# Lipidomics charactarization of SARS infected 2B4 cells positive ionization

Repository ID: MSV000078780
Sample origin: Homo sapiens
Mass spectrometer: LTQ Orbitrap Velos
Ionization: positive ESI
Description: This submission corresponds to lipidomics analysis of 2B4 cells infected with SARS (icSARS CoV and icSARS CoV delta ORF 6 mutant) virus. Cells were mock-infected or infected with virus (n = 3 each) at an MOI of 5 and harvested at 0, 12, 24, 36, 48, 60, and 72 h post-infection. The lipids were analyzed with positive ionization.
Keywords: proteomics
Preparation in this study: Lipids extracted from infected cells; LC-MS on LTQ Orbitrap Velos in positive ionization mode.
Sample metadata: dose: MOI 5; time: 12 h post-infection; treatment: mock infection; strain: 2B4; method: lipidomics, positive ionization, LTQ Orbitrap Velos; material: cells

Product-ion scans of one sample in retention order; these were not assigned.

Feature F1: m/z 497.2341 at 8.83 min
[195.021 | 46; 226.150 | 23; 227.135 | 25; 273.037 | 278; 295.120 | 50; 349.177 | 29; 395.159 | 165; 396.241 | 42; 397.194 | 999; 413.230 | 28; 437.093 | 33; 441.140 | 591; 451.163 | 37; 453.311 | 28; 461.161 | 25; 462.207 | 30; 467.229 | 38; 469.221 | 33; 478.408 | 47; 479.229 | 384; 480.173 | 93; 488.770 | 21]

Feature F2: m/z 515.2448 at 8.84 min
[119.085 | 576; 151.072 | 147; 167.105 | 256; 177.087 | 87; 185.116 | 278; 195.100 | 828; 203.126 | 301; 219.084 | 112; 221.149 | 158; 233.149 | 191; 303.140 | 447; 313.161 | 212; 347.137 | 189; 397.216 | 177; 403.200 | 999; 413.183 | 119; 415.230 | 172; 425.223 | 157; 455.148 | 90; 455.233 | 287; 459.260 | 288; 485.242 | 130]

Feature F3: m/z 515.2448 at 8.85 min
[303.080 | 360; 313.106 | 38; 397.226 | 170; 399.180 | 42; 401.141 | 53; 413.127 | 171; 415.182 | 278; 441.331 | 38; 447.206 | 46; 455.175 | 108; 458.248 | 37; 459.233 | 390; 469.180 | 124; 471.252 | 43; 479.197 | 71; 480.191 | 65; 485.181 | 222; 487.244 | 47; 497.185 | 999; 498.154 | 213; 506.112 | 146; 506.856 | 83]

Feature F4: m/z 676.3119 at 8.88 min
[345.117 | 101; 363.157 | 65; 447.242 | 78; 477.432 | 126; 485.223 | 75; 491.412 | 166; 541.334 | 136; 557.377 | 101; 559.379 | 93; 569.285 | 92; 578.484 | 81; 585.355 | 111; 592.318 | 69; 603.221 | 788; 615.390 | 172; 623.232 | 102; 633.202 | 84; 640.243 | 82; 641.385 | 699; 658.108 | 832; 659.254 | 999; 660.123 | 94]

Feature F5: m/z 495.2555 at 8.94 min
[201.037 | 25; 203.156 | 16; 219.043 | 38; 221.068 | 252; 271.029 | 40; 277.104 | 56; 295.153 | 20; 327.129 | 61; 347.206 | 59; 365.251 | 15; 377.204 | 56; 395.237 | 999; 415.283 | 17; 435.259 | 15; 439.183 | 63; 449.221 | 23; 451.236 | 19; 459.339 | 20; 465.318 | 21; 477.216 | 910; 478.193 | 77; 486.189 | 26]

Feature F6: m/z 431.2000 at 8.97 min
[119.021 | 515; 119.998 | 68; 133.077 | 52; 135.009 | 165; 158.888 | 65; 223.088 | 93; 251.092 | 121; 267.103 | 96; 279.063 | 114; 280.106 | 78; 281.106 | 130; 293.062 | 58; 295.061 | 36; 311.205 | 118; 318.974 | 77; 320.154 | 60; 320.908 | 115; 343.045 | 42; 373.150 | 115; 401.206 | 73; 413.176 | 999; 414.119 | 54]

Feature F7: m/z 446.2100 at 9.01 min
[119.071 | 13; 235.008 | 68; 279.125 | 13; 280.030 | 12; 294.989 | 11; 297.080 | 13; 298.170 | 14; 335.076 | 25; 375.168 | 11; 390.220 | 12; 400.255 | 17; 402.162 | 14; 411.144 | 62; 414.232 | 12; 427.211 | 18; 428.175 | 149; 429.140 | 999; 430.060 | 157; 437.093 | 17]

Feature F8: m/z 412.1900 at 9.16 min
[110.988 | 16; 132.994 | 106; 133.983 | 63; 135.058 | 17; 209.061 | 173; 227.048 | 669; 227.925 | 14; 243.145 | 33; 244.071 | 70; 245.136 | 11; 261.057 | 13; 262.079 | 20; 276.169 | 11; 318.142 | 18; 355.902 | 24; 366.243 | 14; 368.223 | 12; 376.322 | 15; 377.238 | 17; 394.354 | 221; 395.146 | 999; 403.669 | 16]

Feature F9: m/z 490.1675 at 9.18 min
[119.027 | 383; 133.000 | 245; 148.989 | 115; 205.066 | 64; 246.095 | 83; 279.094 | 145; 281.076 | 82; 295.057 | 102; 299.182 | 83; 340.070 | 216; 396.123 | 132; 413.159 | 77; 426.271 | 58; 427.184 | 211; 431.172 | 265; 444.163 | 790; 455.224 | 161; 471.403 | 75; 472.184 | 999; 473.193 | 379; 480.657 | 61; 481.484 | 73]

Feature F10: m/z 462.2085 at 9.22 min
[119.083 | 21; 253.231 | 17; 311.145 | 22; 328.166 | 20; 368.081 | 16; 379.898 | 31; 388.162 | 14; 400.143 | 12; 402.136 | 26; 403.144 | 14; 406.233 | 22; 416.223 | 35; 418.242 | 32; 426.282 | 23; 427.159 | 86; 431.268 | 65; 432.360 | 14; 434.408 | 17; 440.146 | 14; 444.160 | 273; 445.145 | 999; 453.442 | 61]

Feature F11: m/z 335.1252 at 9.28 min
[107.076 | 18; 213.142 | 37; 233.077 | 66; 241.056 | 999; 241.994 | 19; 253.149 | 29; 260.181 | 15; 261.124 | 16; 265.129 | 120; 271.247 | 17; 275.179 | 32; 279.075 | 40; 289.250 | 38; 291.177 | 21; 293.194 | 20; 299.244 | 27; 307.139 | 46; 316.154 | 18; 317.121 | 294; 318.160 | 23]

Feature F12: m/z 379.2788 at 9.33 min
[227.061 | 26; 233.096 | 53; 235.086 | 21; 265.126 | 999; 266.118 | 31; 279.129 | 23; 286.058 | 23; 303.185 | 146; 309.157 | 563; 310.105 | 14; 319.232 | 16; 323.124 | 26; 333.173 | 142; 335.136 | 15; 343.179 | 64; 344.220 | 17; 347.065 | 21; 349.205 | 104; 351.153 | 45; 361.139 | 301; 362.108 | 79; 362.996 | 14]

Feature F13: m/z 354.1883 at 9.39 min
[103.123 | 73; 149.055 | 70; 175.144 | 41; 191.061 | 999; 192.013 | 21; 209.074 | 32; 225.112 | 21; 237.193 | 17; 265.140 | 377; 266.222 | 25; 266.957 | 22; 275.176 | 35; 280.114 | 24; 281.074 | 32; 293.118 | 39; 298.137 | 23; 308.192 | 41; 318.181 | 111; 319.248 | 47; 326.134 | 19; 336.200 | 500; 337.163 | 263]

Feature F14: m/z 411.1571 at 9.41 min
[111.059 | 85; 132.992 | 810; 196.128 | 310; 202.126 | 159; 210.130 | 499; 211.035 | 129; 215.041 | 82; 216.152 | 169; 227.137 | 80; 237.054 | 351; 243.044 | 640; 261.062 | 201; 265.057 | 180; 277.230 | 217; 293.144 | 458; 305.070 | 132; 317.074 | 695; 337.125 | 88; 355.140 | 391; 383.215 | 71; 393.182 | 999; 394.250 | 364]

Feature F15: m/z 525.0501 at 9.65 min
[340.233 | 50; 413.205 | 56; 419.223 | 50; 431.178 | 52; 433.047 | 206; 435.335 | 55; 451.278 | 72; 453.335 | 70; 464.229 | 46; 465.281 | 99; 469.239 | 103; 478.302 | 51; 479.278 | 96; 481.225 | 87; 489.380 | 86; 490.243 | 118; 495.325 | 79; 497.272 | 55; 506.346 | 376; 507.305 | 999; 508.241 | 367; 516.500 | 61]

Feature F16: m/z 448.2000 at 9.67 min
[281.159 | 34; 297.074 | 50; 298.268 | 48; 299.045 | 132; 307.130 | 27; 374.238 | 35; 377.283 | 45; 388.150 | 29; 391.249 | 34; 392.111 | 39; 393.188 | 43; 402.238 | 64; 403.210 | 26; 405.169 | 43; 411.959 | 59; 413.194 | 157; 420.259 | 64; 429.357 | 98; 430.213 | 843; 431.182 | 999; 432.101 | 111; 438.970 | 50]

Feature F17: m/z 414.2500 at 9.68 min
[107.877 | 61; 119.085 | 253; 128.069 | 68; 133.064 | 257; 134.067 | 144; 170.100 | 75; 203.124 | 80; 204.104 | 78; 213.053 | 156; 213.089 | 73; 219.086 | 97; 221.116 | 629; 222.119 | 934; 261.947 | 55; 277.182 | 61; 278.183 | 91; 296.089 | 56; 333.037 | 55; 342.154 | 85; 344.974 | 298; 353.869 | 59; 396.243 | 999]

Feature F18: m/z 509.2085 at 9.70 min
[95.085 | 27; 99.044 | 46; 107.049 | 33; 119.085 | 92; 133.064 | 105; 205.940 | 24; 207.101 | 34; 210.184 | 36; 221.112 | 27; 272.084 | 31; 291.157 | 45; 294.911 | 27; 409.143 | 68; 424.166 | 999; 431.190 | 98; 432.161 | 25; 453.169 | 520; 461.202 | 36; 465.177 | 67; 481.195 | 38; 491.212 | 124; 509.210 | 894]

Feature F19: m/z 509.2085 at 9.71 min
[300.258 | 34; 381.144 | 474; 409.244 | 47; 410.315 | 35; 411.181 | 34; 422.357 | 35; 424.141 | 265; 433.247 | 35; 435.200 | 39; 449.292 | 48; 453.176 | 519; 463.315 | 111; 465.186 | 107; 473.305 | 64; 474.223 | 212; 479.236 | 96; 481.319 | 106; 490.371 | 53; 491.255 | 910; 492.205 | 999; 499.979 | 47; 500.924 | 65]

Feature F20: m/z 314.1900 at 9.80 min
[135.121 | 35; 149.043 | 42; 150.058 | 54; 195.053 | 999; 213.089 | 44; 226.221 | 29; 227.086 | 30; 240.139 | 38; 241.076 | 136; 253.163 | 72; 254.175 | 33; 257.156 | 45; 258.079 | 92; 268.188 | 83; 269.166 | 34; 270.183 | 32; 278.134 | 50; 279.116 | 78; 286.130 | 87; 294.212 | 32; 296.140 | 930; 297.146 | 646]

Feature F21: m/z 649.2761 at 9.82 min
[336.034 | 23; 420.119 | 162; 458.205 | 30; 476.262 | 30; 512.180 | 403; 514.236 | 390; 530.207 | 781; 531.356 | 24; 532.246 | 266; 558.200 | 999; 568.027 | 31; 570.263 | 62; 576.176 | 912; 588.292 | 259; 589.236 | 32; 603.346 | 32; 607.290 | 28; 613.510 | 47; 614.256 | 410; 619.325 | 27; 631.349 | 194; 632.301 | 537]

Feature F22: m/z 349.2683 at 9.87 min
[151.076 | 12; 197.072 | 36; 213.037 | 15; 214.101 | 13; 227.027 | 16; 233.125 | 20; 235.133 | 298; 255.069 | 30; 275.128 | 19; 279.151 | 999; 289.053 | 21; 291.168 | 12; 293.096 | 36; 303.184 | 120; 305.175 | 60; 307.078 | 28; 313.222 | 23; 317.078 | 137; 319.239 | 13; 321.144 | 58; 331.141 | 259; 332.150 | 26]

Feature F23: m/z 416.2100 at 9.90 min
[91.034 | 34; 92.052 | 12; 117.030 | 17; 119.044 | 999; 120.024 | 564; 126.978 | 89; 127.972 | 26; 132.995 | 50; 133.979 | 26; 145.029 | 13; 150.976 | 22; 152.003 | 12; 247.043 | 22; 248.050 | 25; 260.031 | 16; 277.055 | 51; 278.031 | 63; 279.050 | 21; 280.081 | 33; 295.051 | 163; 296.064 | 244; 398.189 | 23]

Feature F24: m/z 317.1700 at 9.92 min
[197.165 | 33; 198.136 | 23; 201.065 | 11; 205.101 | 13; 211.136 | 21; 223.067 | 22; 229.182 | 11; 239.185 | 18; 243.178 | 15; 247.051 | 19; 257.095 | 26; 259.132 | 11; 261.092 | 166; 271.139 | 157; 273.249 | 19; 275.137 | 15; 279.160 | 100; 281.239 | 43; 289.145 | 77; 298.268 | 15; 299.150 | 999; 300.083 | 34]

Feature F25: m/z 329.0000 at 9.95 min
[98.979 | 12; 174.937 | 103; 176.947 | 49; 199.017 | 189; 200.025 | 34; 209.066 | 18; 250.955 | 516; 252.110 | 32; 252.953 | 999; 255.027 | 20; 269.091 | 17; 273.081 | 19; 280.159 | 13; 283.110 | 10; 293.095 | 124; 294.107 | 36; 310.179 | 25; 311.128 | 144; 312.142 | 26]

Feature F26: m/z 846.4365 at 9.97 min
[397.273 | 37; 415.186 | 999; 432.188 | 634; 459.214 | 42; 507.325 | 77; 563.687 | 40; 586.550 | 138; 647.672 | 89; 660.758 | 46; 661.622 | 577; 737.373 | 41; 759.482 | 61; 765.468 | 36; 773.338 | 35; 793.451 | 59; 802.656 | 42; 803.408 | 44; 810.741 | 56; 811.511 | 171; 827.565 | 159; 828.467 | 289; 829.446 | 197]

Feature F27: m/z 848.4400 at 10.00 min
[415.172 | 173; 416.301 | 238; 417.264 | 290; 434.316 | 202; 438.245 | 155; 604.572 | 245; 649.619 | 521; 663.720 | 380; 715.064 | 348; 733.128 | 358; 747.719 | 155; 754.304 | 201; 766.412 | 186; 767.316 | 273; 785.403 | 182; 802.292 | 179; 803.110 | 151; 806.409 | 153; 813.204 | 999; 825.707 | 155; 830.357 | 418; 831.496 | 498]

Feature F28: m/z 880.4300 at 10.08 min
[316.237 | 18; 450.257 | 187; 453.247 | 28; 663.601 | 19; 665.281 | 999; 666.392 | 20; 695.837 | 37; 711.355 | 71; 751.122 | 20; 752.423 | 20; 756.083 | 55; 761.294 | 18; 786.246 | 19; 793.364 | 26; 820.367 | 28; 827.397 | 39; 844.270 | 42; 845.450 | 283; 860.817 | 21; 862.398 | 168; 863.478 | 122; 880.442 | 68]

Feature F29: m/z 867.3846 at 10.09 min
[437.180 | 999; 438.235 | 17; 453.237 | 208; 561.764 | 21; 585.587 | 64; 607.807 | 26; 666.746 | 16; 751.148 | 15; 762.321 | 18; 766.826 | 19; 776.334 | 19; 789.560 | 22; 793.471 | 19; 807.608 | 20; 821.342 | 45; 823.081 | 28; 823.963 | 24; 825.203 | 20; 832.422 | 43; 839.245 | 34; 849.355 | 182; 850.577 | 54]

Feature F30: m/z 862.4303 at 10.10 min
[602.543 | 200; 649.498 | 92; 651.520 | 273; 677.636 | 852; 695.361 | 373; 743.446 | 110; 764.514 | 95; 770.430 | 108; 771.609 | 136; 775.735 | 241; 799.247 | 138; 800.355 | 101; 806.668 | 97; 807.297 | 90; 818.591 | 117; 819.389 | 119; 826.612 | 279; 827.518 | 999; 833.230 | 257; 837.823 | 110; 844.485 | 866; 845.438 | 217]

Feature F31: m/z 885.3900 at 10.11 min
[283.018 | 180; 341.301 | 18; 369.343 | 13; 453.159 | 677; 454.174 | 999; 455.180 | 602; 603.544 | 91; 623.592 | 14; 624.506 | 19; 625.526 | 533; 629.098 | 13; 643.551 | 33; 779.088 | 17; 787.434 | 11; 825.510 | 19; 832.399 | 28; 839.418 | 15; 841.627 | 19; 849.381 | 12; 862.888 | 11; 867.343 | 121; 868.431 | 57]

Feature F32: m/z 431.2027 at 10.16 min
[91.093 | 11; 105.038 | 11; 107.096 | 12; 119.004 | 286; 119.978 | 15; 133.073 | 23; 134.981 | 999; 267.250 | 17; 279.094 | 180; 280.075 | 134; 281.120 | 142; 297.109 | 851; 297.871 | 18; 311.094 | 19; 318.895 | 15; 337.078 | 10; 343.055 | 12; 357.059 | 11; 385.152 | 29; 411.239 | 21; 413.201 | 469; 414.195 | 42]

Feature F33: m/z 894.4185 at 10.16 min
[448.142 | 106; 462.114 | 86; 568.286 | 88; 611.582 | 197; 612.604 | 296; 679.585 | 128; 685.448 | 90; 709.588 | 102; 757.483 | 129; 759.439 | 88; 760.270 | 191; 765.941 | 101; 821.380 | 128; 831.345 | 87; 834.400 | 148; 835.281 | 117; 841.390 | 134; 848.372 | 126; 851.427 | 103; 859.490 | 760; 876.388 | 999; 877.447 | 722]

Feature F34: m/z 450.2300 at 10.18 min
[113.094 | 16; 297.138 | 13; 298.081 | 23; 299.204 | 41; 316.279 | 29; 339.137 | 12; 361.204 | 14; 380.163 | 20; 383.225 | 177; 387.213 | 19; 393.105 | 19; 394.097 | 53; 395.132 | 20; 404.169 | 26; 414.325 | 13; 415.279 | 58; 422.269 | 15; 431.239 | 48; 432.219 | 184; 433.182 | 999; 434.189 | 16; 441.226 | 19]

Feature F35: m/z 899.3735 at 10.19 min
[453.161 | 727; 469.261 | 185; 487.181 | 135; 552.099 | 78; 601.259 | 255; 603.920 | 91; 605.355 | 90; 617.448 | 79; 639.524 | 476; 714.440 | 78; 755.275 | 88; 780.536 | 86; 785.557 | 184; 827.483 | 82; 839.530 | 85; 842.896 | 153; 852.794 | 107; 853.394 | 117; 855.596 | 207; 864.403 | 158; 881.296 | 999; 882.469 | 445]

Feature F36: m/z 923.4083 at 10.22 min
[345.091 | 76; 416.332 | 77; 453.453 | 108; 493.120 | 197; 495.425 | 95; 593.193 | 77; 627.534 | 107; 663.585 | 323; 667.557 | 78; 695.371 | 82; 773.407 | 456; 789.354 | 87; 817.455 | 95; 846.577 | 83; 863.104 | 73; 877.481 | 84; 879.727 | 95; 887.635 | 210; 888.480 | 277; 903.885 | 123; 905.489 | 999; 906.427 | 188]

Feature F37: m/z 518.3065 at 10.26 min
[102.128 | 305; 113.059 | 999; 115.075 | 303; 119.085 | 473; 133.064 | 352; 133.085 | 399; 153.191 | 256; 173.094 | 422; 175.985 | 296; 184.071 | 571; 191.106 | 528; 314.744 | 317; 356.346 | 265; 500.184 | 355]

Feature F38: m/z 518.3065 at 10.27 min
[113.090 | 33; 297.199 | 41; 323.126 | 30; 424.220 | 51; 429.668 | 27; 431.347 | 49; 442.315 | 63; 448.233 | 26; 462.243 | 55; 465.303 | 96; 472.332 | 71; 474.425 | 29; 482.323 | 36; 483.304 | 890; 487.575 | 36; 488.373 | 44; 489.437 | 27; 499.397 | 55; 500.312 | 390; 501.299 | 999; 509.175 | 88; 510.020 | 32]

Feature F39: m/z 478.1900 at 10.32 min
[119.029 | 761; 120.012 | 413; 121.028 | 105; 251.106 | 159; 252.082 | 121; 253.105 | 156; 268.098 | 75; 269.093 | 90; 279.079 | 88; 280.076 | 82; 281.133 | 135; 328.186 | 72; 344.079 | 81; 357.146 | 78; 358.063 | 156; 415.177 | 308; 422.202 | 77; 430.251 | 75; 432.186 | 999; 443.274 | 75; 460.215 | 571; 461.211 | 499]

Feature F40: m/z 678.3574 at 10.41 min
[184.018 | 137; 209.108 | 15; 291.286 | 15; 419.314 | 14; 469.344 | 14; 493.288 | 298; 535.321 | 13; 573.304 | 21; 584.146 | 15; 617.461 | 18; 618.373 | 21; 622.454 | 23; 632.358 | 24; 634.330 | 19; 635.348 | 21; 642.336 | 23; 643.332 | 108; 650.342 | 13; 659.721 | 24; 660.396 | 209; 661.417 | 999; 662.354 | 19]

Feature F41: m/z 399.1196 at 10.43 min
[119.035 | 471; 133.005 | 134; 187.084 | 147; 195.049 | 68; 213.016 | 113; 219.061 | 45; 249.077 | 405; 284.106 | 53; 285.117 | 218; 293.144 | 41; 297.129 | 281; 299.109 | 214; 329.109 | 187; 343.127 | 64; 353.191 | 128; 357.199 | 39; 363.180 | 123; 369.194 | 44; 371.131 | 60; 380.344 | 56; 381.187 | 999; 382.197 | 184]

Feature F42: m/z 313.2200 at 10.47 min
[143.082 | 34; 149.024 | 210; 151.100 | 47; 167.028 | 56; 171.027 | 80; 183.024 | 68; 184.029 | 67; 207.110 | 83; 225.168 | 224; 239.106 | 146; 240.061 | 372; 249.238 | 41; 253.078 | 37; 257.092 | 78; 267.170 | 212; 268.224 | 42; 271.107 | 50; 277.151 | 112; 278.105 | 36; 285.108 | 58; 295.151 | 999; 296.120 | 155]

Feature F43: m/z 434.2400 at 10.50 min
[209.057 | 13; 285.135 | 11; 319.242 | 26; 323.091 | 162; 333.171 | 12; 345.213 | 14; 359.148 | 26; 363.212 | 10; 367.285 | 37; 374.171 | 14; 378.228 | 11; 388.244 | 18; 390.253 | 18; 399.202 | 46; 415.348 | 11; 416.238 | 114; 417.211 | 999]

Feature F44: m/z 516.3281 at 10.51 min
[137.964 | 45; 290.002 | 19; 293.161 | 35; 375.217 | 89; 382.182 | 38; 411.255 | 19; 415.277 | 78; 416.218 | 28; 453.232 | 22; 456.253 | 39; 458.353 | 20; 460.240 | 61; 470.185 | 47; 472.281 | 22; 480.380 | 19; 481.236 | 215; 485.326 | 36; 486.228 | 113; 497.420 | 25; 498.248 | 280; 499.255 | 999; 507.089 | 24]

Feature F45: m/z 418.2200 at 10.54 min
[119.085 | 999; 120.088 | 935; 121.091 | 248; 122.094 | 35; 418.225 | 705]

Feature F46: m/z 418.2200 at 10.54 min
[92.128 | 24; 119.047 | 917; 120.035 | 999; 121.053 | 346; 122.029 | 34; 126.995 | 56; 128.059 | 56; 129.044 | 50; 133.030 | 46; 133.995 | 61; 250.054 | 26; 278.108 | 28; 279.106 | 66; 280.155 | 72; 281.105 | 27; 282.186 | 38; 296.198 | 77; 297.098 | 206; 298.083 | 226; 400.214 | 127; 401.207 | 27; 418.219 | 210]

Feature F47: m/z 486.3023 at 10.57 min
[237.095 | 116; 238.149 | 107; 249.154 | 52; 319.233 | 47; 336.200 | 49; 338.108 | 51; 360.047 | 90; 397.272 | 52; 404.253 | 47; 410.356 | 100; 413.232 | 141; 417.280 | 53; 426.283 | 49; 430.271 | 68; 440.354 | 80; 442.353 | 86; 450.265 | 144; 451.282 | 670; 456.342 | 48; 468.268 | 577; 469.234 | 999; 477.713 | 82]

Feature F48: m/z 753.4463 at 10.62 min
[233.178 | 281; 279.231 | 147; 293.229 | 276; 339.223 | 922; 392.688 | 73; 437.290 | 166; 557.346 | 35; 612.652 | 53; 627.844 | 35; 635.433 | 36; 651.363 | 68; 677.518 | 41; 693.396 | 823; 707.369 | 94; 709.313 | 59; 717.570 | 68; 718.374 | 77; 719.595 | 51; 723.519 | 49; 735.343 | 358; 736.434 | 999; 737.283 | 47]

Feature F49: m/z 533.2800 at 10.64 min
[119.085 | 999; 120.088 | 511; 121.091 | 91; 133.064 | 109; 134.067 | 48]

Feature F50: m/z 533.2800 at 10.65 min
[119.043 | 482; 120.031 | 238; 132.993 | 403; 134.012 | 202; 235.113 | 506; 236.128 | 658; 237.122 | 368; 243.088 | 226; 244.088 | 269; 279.090 | 178; 280.092 | 163; 307.093 | 426; 308.096 | 724; 309.105 | 423; 397.209 | 183; 398.197 | 576; 399.191 | 450; 411.167 | 244; 412.185 | 841; 413.182 | 999; 515.292 | 709; 516.282 | 190]

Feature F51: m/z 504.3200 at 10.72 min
[282.131 | 20; 363.326 | 50; 370.274 | 28; 401.162 | 20; 410.176 | 24; 415.205 | 314; 416.144 | 41; 417.220 | 37; 419.319 | 53; 430.201 | 81; 434.317 | 25; 444.328 | 32; 458.284 | 56; 459.282 | 82; 460.305 | 38; 462.372 | 22; 468.398 | 30; 469.250 | 316; 476.334 | 21; 486.216 | 269; 487.274 | 999; 495.769 | 42]

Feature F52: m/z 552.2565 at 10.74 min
[119.976 | 147; 137.980 | 424; 254.169 | 10; 256.106 | 11; 411.266 | 36; 415.204 | 102; 418.075 | 19; 423.234 | 14; 441.080 | 13; 461.446 | 12; 472.231 | 11; 479.214 | 49; 506.402 | 14; 516.245 | 99; 517.213 | 35; 534.250 | 999; 535.273 | 160; 543.475 | 203; 544.414 | 10]

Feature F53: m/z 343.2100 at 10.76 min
[115.044 | 67; 229.079 | 320; 240.210 | 999; 269.082 | 393; 287.096 | 28; 297.051 | 24; 307.151 | 16; 325.160 | 76; 326.143 | 12; 326.939 | 12]

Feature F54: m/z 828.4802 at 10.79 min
[412.282 | 41; 413.224 | 57; 414.311 | 103; 441.067 | 23; 627.722 | 104; 628.600 | 153; 629.554 | 999; 643.613 | 278; 661.606 | 26; 691.317 | 36; 709.370 | 34; 737.436 | 38; 741.538 | 46; 755.162 | 29; 768.545 | 24; 769.548 | 30; 775.401 | 59; 785.403 | 29; 792.351 | 40; 793.387 | 186; 810.374 | 234; 811.347 | 209]

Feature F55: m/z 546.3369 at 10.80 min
[293.159 | 18; 321.288 | 17; 361.248 | 12; 394.210 | 12; 415.260 | 39; 440.127 | 12; 441.227 | 16; 453.225 | 37; 462.269 | 16; 473.330 | 20; 483.359 | 14; 486.174 | 18; 490.243 | 21; 500.204 | 25; 503.375 | 12; 510.261 | 14; 511.248 | 176; 514.431 | 14; 516.383 | 28; 528.210 | 382; 529.324 | 999; 530.763 | 14]

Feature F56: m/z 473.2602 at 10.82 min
[103.049 | 86; 119.008 | 81; 175.058 | 57; 176.011 | 33; 227.127 | 37; 235.083 | 53; 279.101 | 120; 337.132 | 34; 375.273 | 38; 385.222 | 117; 399.137 | 999; 403.129 | 335; 413.230 | 58; 417.242 | 65; 427.163 | 341; 429.170 | 47; 430.305 | 45; 437.332 | 86; 438.317 | 33; 443.278 | 39; 455.206 | 493; 456.226 | 299]

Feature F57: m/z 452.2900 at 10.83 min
[195.132 | 16; 210.073 | 16; 227.165 | 16; 243.146 | 12; 303.049 | 16; 317.126 | 17; 319.178 | 63; 337.231 | 17; 370.263 | 19; 379.226 | 13; 381.245 | 49; 395.172 | 49; 396.190 | 47; 408.232 | 16; 416.425 | 38; 417.259 | 35; 423.333 | 13; 424.273 | 13; 433.348 | 60; 434.286 | 249; 435.261 | 999; 436.161 | 32]

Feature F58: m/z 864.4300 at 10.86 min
[301.247 | 45; 423.251 | 36; 529.375 | 40; 567.059 | 34; 591.458 | 46; 603.877 | 50; 604.841 | 34; 653.591 | 271; 665.498 | 46; 679.613 | 241; 780.442 | 35; 803.714 | 51; 811.387 | 52; 818.354 | 54; 820.442 | 39; 822.912 | 44; 828.202 | 34; 829.464 | 197; 834.241 | 54; 846.498 | 261; 847.641 | 999; 848.533 | 34]

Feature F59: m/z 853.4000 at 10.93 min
[423.112 | 103; 437.206 | 726; 438.201 | 999; 439.179 | 854; 453.244 | 78; 577.402 | 17; 578.490 | 23; 653.627 | 46; 654.583 | 211; 667.631 | 45; 668.550 | 56; 753.314 | 19; 771.419 | 18; 780.321 | 29; 793.530 | 76; 797.326 | 23; 807.305 | 21; 810.689 | 18; 818.467 | 70; 834.669 | 42; 835.420 | 183; 836.362 | 239]

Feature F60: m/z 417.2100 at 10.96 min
[119.085 | 999; 120.088 | 644; 121.091 | 162]

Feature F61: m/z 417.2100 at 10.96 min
[91.058 | 39; 92.064 | 17; 117.108 | 17; 119.044 | 999; 120.044 | 699; 121.041 | 198; 126.995 | 78; 127.989 | 43; 128.963 | 24; 133.008 | 57; 134.027 | 36; 248.148 | 19; 249.088 | 24; 277.074 | 18; 278.061 | 49; 279.071 | 81; 280.102 | 20; 281.099 | 34; 295.086 | 46; 296.081 | 177; 297.099 | 250; 399.204 | 25]

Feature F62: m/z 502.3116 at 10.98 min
[119.138 | 23; 355.251 | 16; 361.344 | 40; 372.149 | 15; 373.188 | 40; 391.021 | 21; 397.345 | 14; 413.326 | 14; 415.268 | 185; 425.306 | 13; 428.294 | 26; 429.188 | 79; 439.363 | 14; 442.247 | 20; 456.211 | 23; 457.921 | 13; 466.456 | 20; 467.271 | 98; 472.289 | 15; 483.246 | 13; 484.247 | 189; 485.278 | 999]

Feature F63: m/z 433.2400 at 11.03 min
[191.039 | 12; 209.107 | 86; 265.130 | 47; 298.061 | 85; 299.080 | 111; 320.919 | 20; 322.915 | 17; 377.192 | 10; 415.249 | 121; 416.186 | 999; 417.103 | 10]
